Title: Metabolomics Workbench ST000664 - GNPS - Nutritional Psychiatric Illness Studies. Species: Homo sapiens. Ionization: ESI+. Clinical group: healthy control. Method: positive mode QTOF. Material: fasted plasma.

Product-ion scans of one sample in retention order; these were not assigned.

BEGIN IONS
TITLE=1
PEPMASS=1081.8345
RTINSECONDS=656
1081.8280 100
195.0360 88
116.9679 5
END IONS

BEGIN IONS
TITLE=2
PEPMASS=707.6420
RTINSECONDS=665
707.6413 100
59.0625 55
648.5803 18
647.5825 14
184.0781 9
195.0318 4
184.0677 2
END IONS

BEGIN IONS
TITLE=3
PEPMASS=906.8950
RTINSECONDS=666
605.5479 100
607.5632 74
633.5795 21
577.5176 15
579.5314 5
521.4528 3
END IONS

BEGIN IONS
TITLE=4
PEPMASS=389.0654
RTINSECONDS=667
195.0363 100
116.9683 30
371.0553 19
389.0674 7
134.9787 4
END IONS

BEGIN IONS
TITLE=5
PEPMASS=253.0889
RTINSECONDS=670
195.0362 100
116.9685 67
59.0630 42
253.0898 13
134.9786 6
114.9534 3
END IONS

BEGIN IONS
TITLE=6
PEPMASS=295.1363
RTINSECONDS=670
237.0832 100
195.0361 90
116.9683 54
134.9788 6
295.1342 4
END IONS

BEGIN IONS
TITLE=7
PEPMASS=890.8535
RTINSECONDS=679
890.8445 100
591.5695 64
593.5821 49
617.5860 43
589.5535 17
873.8256 14
603.5296 12
645.6146 12
575.5057 10
619.6036 4
605.5535 4
673.6426 3
547.4706 2
565.5540 2
END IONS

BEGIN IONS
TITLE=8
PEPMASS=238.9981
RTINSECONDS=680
197.0414 100
163.0761 97
116.9670 90
239.0015 65
196.0447 62
105.0327 40
117.9715 36
222.1576 25
105.0407 21
119.0840 17
180.9784 13
134.9780 9
221.1501 8
114.9544 8
88.9314 7
152.8948 7
195.0419 5
118.9712 4
59.0531 4
77.0425 3
END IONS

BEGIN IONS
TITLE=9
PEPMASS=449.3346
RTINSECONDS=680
59.0638 100
449.3397 95
195.0325 33
116.9738 22
59.0742 18
238.9985 17
196.0389 13
389.0901 4
END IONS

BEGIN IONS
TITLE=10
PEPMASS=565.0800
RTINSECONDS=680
371.0539 100
195.0370 20
329.0055 12
565.0782 12
310.9983 4
268.9497 3
116.9683 3
END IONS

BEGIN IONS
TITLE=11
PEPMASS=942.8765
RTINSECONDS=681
942.8742 100
645.6165 80
925.8616 23
643.6060 22
669.6201 13
599.5067 11
647.6347 7
671.6434 5
939.8411 4
601.5186 3
619.5914 3
END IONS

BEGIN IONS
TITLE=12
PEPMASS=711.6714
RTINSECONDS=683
711.6747 100
59.0629 51
369.3436 9
370.3603 6
369.3651 3
653.5264 2
END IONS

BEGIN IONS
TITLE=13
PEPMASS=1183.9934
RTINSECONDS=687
1183.9905 100
429.3715 98
445.3663 32
END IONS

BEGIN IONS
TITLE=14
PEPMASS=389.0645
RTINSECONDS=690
195.0364 100
116.9682 29
371.0544 20
389.0645 7
134.9792 4
END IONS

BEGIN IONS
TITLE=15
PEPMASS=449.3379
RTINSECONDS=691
59.0628 100
449.3351 99
195.0352 14
255.0978 14
196.0414 10
197.0477 7
116.9692 6
254.9786 6
217.0185 5
368.3377 5
253.0944 4
391.3047 3
END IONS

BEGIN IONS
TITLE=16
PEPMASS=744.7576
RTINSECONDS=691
744.7533 100
727.7272 97
447.4898 42
184.0712 13
419.3948 9
603.5186 9
464.5214 8
727.5462 7
347.3755 5
279.2364 5
153.1652 4
125.1313 4
298.2782 4
433.4064 4
615.5934 3
517.4906 3
503.4763 3
181.1929 3
END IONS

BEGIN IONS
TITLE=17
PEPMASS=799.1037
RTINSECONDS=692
411.0455 100
217.0178 50
605.0699 36
799.0967 19
587.0591 3
END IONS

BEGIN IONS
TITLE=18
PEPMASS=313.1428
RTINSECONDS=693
149.0236 100
91.0553 75
313.1391 31
205.0846 29
59.0636 10
226.9894 7
296.1919 6
105.0269 5
187.0329 4
119.0809 4
144.9815 3
END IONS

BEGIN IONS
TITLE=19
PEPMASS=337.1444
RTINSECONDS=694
279.0922 100
59.0629 39
201.0480 19
277.0248 11
195.0389 7
237.0882 5
186.9917 4
232.9894 4
277.1154 4
278.9489 3
254.9761 3
END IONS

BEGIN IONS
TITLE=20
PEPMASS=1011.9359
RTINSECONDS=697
1011.9243 100
926.8026 5
951.7810 3
714.6279 3
59.0635 3
712.6295 3
951.8181 2
817.7007 2
604.5330 1
671.5704 1
967.7807 1
602.5078 1
576.4910 1
603.5167 1
712.6657 1
601.4901 1
952.0392 1
END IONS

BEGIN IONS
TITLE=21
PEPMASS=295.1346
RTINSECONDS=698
237.0839 100
195.0365 98
116.9685 53
134.9786 6
295.1374 4
END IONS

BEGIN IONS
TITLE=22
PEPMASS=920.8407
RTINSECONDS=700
623.5732 100
920.8381 82
647.5760 17
369.3507 7
835.6699 5
367.3346 4
END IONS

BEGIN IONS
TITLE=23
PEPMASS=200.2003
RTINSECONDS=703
98.9763 100
200.2010 91
140.0026 13
158.9976 9
114.0927 8
159.0335 8
54.9889 6
71.9537 4
END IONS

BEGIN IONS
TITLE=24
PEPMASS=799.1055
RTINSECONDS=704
411.0448 100
217.0174 67
605.0738 33
799.0992 19
393.0328 4
END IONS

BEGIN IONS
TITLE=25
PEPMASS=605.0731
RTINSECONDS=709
217.0178 100
411.0448 86
605.0754 12
END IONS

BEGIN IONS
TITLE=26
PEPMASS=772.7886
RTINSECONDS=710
755.7629 100
772.7861 96
475.5234 45
492.5513 7
184.0729 7
298.2751 5
279.2341 4
571.6157 4
643.6462 4
461.4236 4
737.7463 3
125.1336 3
END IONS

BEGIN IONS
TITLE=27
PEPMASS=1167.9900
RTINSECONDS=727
429.3718 100
1167.9928 81
445.3667 39
503.4185 5
END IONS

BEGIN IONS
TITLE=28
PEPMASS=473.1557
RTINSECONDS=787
237.0827 100
195.0362 81
473.1585 21
116.9683 16
279.0923 11
END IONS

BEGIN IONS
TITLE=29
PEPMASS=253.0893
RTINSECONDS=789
195.0364 100
116.9684 70
59.0632 43
253.0899 12
134.9789 6
END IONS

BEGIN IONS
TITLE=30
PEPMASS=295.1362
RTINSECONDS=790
237.0831 100
195.0365 97
116.9684 52
134.9785 6
295.1367 4
END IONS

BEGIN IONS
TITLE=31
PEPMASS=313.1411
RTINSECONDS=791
149.0233 100
91.0557 96
313.1422 32
205.0855 30
105.0298 9
59.0639 9
269.0334 8
226.9847 6
296.1793 6
295.2169 6
296.1934 5
277.2167 4
271.9489 4
107.9704 4
144.9851 3
239.0685 3
295.0762 3
END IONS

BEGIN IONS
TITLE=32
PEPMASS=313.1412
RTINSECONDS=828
149.0233 100
91.0554 86
313.1457 37
205.0853 28
296.1928 11
269.0316 10
226.9871 7
59.0626 6
105.0305 6
121.0306 4
239.0691 4
217.0151 4
222.1209 3
187.0298 3
END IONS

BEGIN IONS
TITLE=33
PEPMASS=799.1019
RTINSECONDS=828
411.0451 100
217.0181 58
605.0744 29
799.1027 19
587.0603 6
END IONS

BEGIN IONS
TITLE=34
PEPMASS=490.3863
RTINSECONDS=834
238.0849 100
237.0821 90
490.3901 60
195.0348 57
100.1129 42
296.1382 31
196.0369 30
432.1126 20
116.9688 15
455.3315 15
431.0890 13
455.3712 11
59.0623 10
325.9629 10
473.3654 9
473.2503 8
83.0888 8
253.0846 8
295.1400 7
473.2988 7
385.9867 7
296.2132 6
324.9096 6
254.0955 6
325.9170 5
296.2314 5
432.3260 5
412.0454 5
END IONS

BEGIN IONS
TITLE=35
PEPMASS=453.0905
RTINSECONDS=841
259.0645 100
217.0176 32
453.0935 30
END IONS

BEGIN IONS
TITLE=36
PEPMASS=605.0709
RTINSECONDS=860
217.0180 100
411.0466 81
605.0722 11
END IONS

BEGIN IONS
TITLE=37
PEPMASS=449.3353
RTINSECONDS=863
449.3379 100
59.0628 96
195.0363 12
388.9913 5
255.0914 4
388.9259 3
196.0384 3
END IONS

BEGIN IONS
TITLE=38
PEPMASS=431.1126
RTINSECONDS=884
237.0830 100
195.0360 72
116.9682 17
431.1118 9
134.9785 3
END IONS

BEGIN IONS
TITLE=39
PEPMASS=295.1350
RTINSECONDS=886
237.0828 100
195.0358 95
116.9683 51
134.9787 6
295.1354 4
END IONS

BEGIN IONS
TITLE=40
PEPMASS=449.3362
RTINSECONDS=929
449.3367 100
59.0629 82
195.0344 10
196.0397 4
388.9507 4
254.0910 3
197.0401 3
284.9670 3
END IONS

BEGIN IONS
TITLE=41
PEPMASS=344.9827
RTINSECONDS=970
262.9812 100
344.9851 88
328.0827 46
104.9930 27
181.0154 18
59.0626 12
199.0268 6
180.9807 5
END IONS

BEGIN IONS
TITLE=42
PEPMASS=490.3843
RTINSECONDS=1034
238.0846 100
237.0834 98
195.0354 79
100.1125 36
296.1383 36
490.3856 35
196.0381 34
429.9608 32
386.0227 19
432.1176 15
455.3381 15
430.0128 14
473.2666 13
116.9681 12
395.2216 12
342.0121 12
295.1348 10
427.0040 10
254.0936 9
117.9740 9
432.2643 9
232.9819 9
430.0371 8
405.0024 7
455.2261 6
432.0967 6
432.3435 6
431.1705 6
END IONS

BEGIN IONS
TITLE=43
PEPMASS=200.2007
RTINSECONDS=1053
98.9764 100
200.2009 34
140.0022 12
159.0343 8
158.9953 7
54.9885 6
114.0919 5
71.9535 5
END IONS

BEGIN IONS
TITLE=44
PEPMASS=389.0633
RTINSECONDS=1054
195.0361 100
116.9685 29
371.0536 20
389.0652 7
134.9788 4
END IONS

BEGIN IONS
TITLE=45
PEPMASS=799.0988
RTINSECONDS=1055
411.0465 100
217.0182 62
605.0685 34
799.1011 20
587.0565 9
393.0365 4
END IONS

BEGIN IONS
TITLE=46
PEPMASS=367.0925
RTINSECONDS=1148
309.0401 100
59.0630 71
367.0961 69
340.0838 10
322.8779 4
END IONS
